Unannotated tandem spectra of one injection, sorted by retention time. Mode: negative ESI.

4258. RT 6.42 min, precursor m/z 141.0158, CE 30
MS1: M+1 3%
strong (>30%): 141.0190 82.0122 80.0515 76.9152

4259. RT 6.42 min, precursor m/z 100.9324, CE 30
strong (>30%): 100.9324
weak (<5%): 79.2745

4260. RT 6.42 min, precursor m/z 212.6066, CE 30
strong (>30%): 148.1122 146.0965 141.0005 92.0493
medium (5-30%): 136.0427 156.0115 149.1156 147.1002 134.0270

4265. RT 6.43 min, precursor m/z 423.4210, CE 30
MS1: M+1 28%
strong (>30%): 423.4212
weak (<5%): 105.8524 105.8609

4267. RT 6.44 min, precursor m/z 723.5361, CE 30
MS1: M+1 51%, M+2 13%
strong (>30%): 115.9195 158.9746 100.9324
weak (<5%): 99.9248 116.9274

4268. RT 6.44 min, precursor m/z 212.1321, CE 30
strong (>30%): 148.1122 146.0966
medium (5-30%): 141.0005 92.0493 136.0427 156.0116 134.0269

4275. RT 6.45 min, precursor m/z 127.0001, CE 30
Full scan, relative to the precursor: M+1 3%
strong (>30%): 116.7885 99.1418 70.3661 107.0511 92.7082 93.7619

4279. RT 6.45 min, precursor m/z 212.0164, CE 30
strong (>30%): 148.1122 146.0965
medium (5-30%): 92.0493 141.0004 136.0427 156.0115

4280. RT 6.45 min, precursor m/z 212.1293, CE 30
strong (>30%): 148.1122 146.0964
medium (5-30%): 141.0004 92.0493 136.0425 156.0117

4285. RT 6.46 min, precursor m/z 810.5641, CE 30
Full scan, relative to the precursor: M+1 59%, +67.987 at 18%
strong (>30%): 281.2487 728.5611 309.2803
medium (5-30%): 464.3151
weak (<5%): 436.2826 283.2653 78.9576 140.0106

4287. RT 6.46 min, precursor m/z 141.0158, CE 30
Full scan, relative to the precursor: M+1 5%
strong (>30%): 141.0197 126.9928 128.9633 86.0798

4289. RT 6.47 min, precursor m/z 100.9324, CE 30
strong (>30%): 100.9323
weak (<5%): 83.2643 80.9049 78.5481

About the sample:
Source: Homo sapiens
Instrument: Thermo Q Exactive HF hybrid Orbitrap
Preparation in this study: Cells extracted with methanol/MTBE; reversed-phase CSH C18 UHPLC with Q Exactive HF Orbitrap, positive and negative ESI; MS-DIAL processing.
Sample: treatment: fatty acid supplementation; material: iPSC-derived cardiomyocytes; time: 6 days; method: reversed phase C18, negative mode; genotype: HADHA mutant; mass range: lowmz
Title: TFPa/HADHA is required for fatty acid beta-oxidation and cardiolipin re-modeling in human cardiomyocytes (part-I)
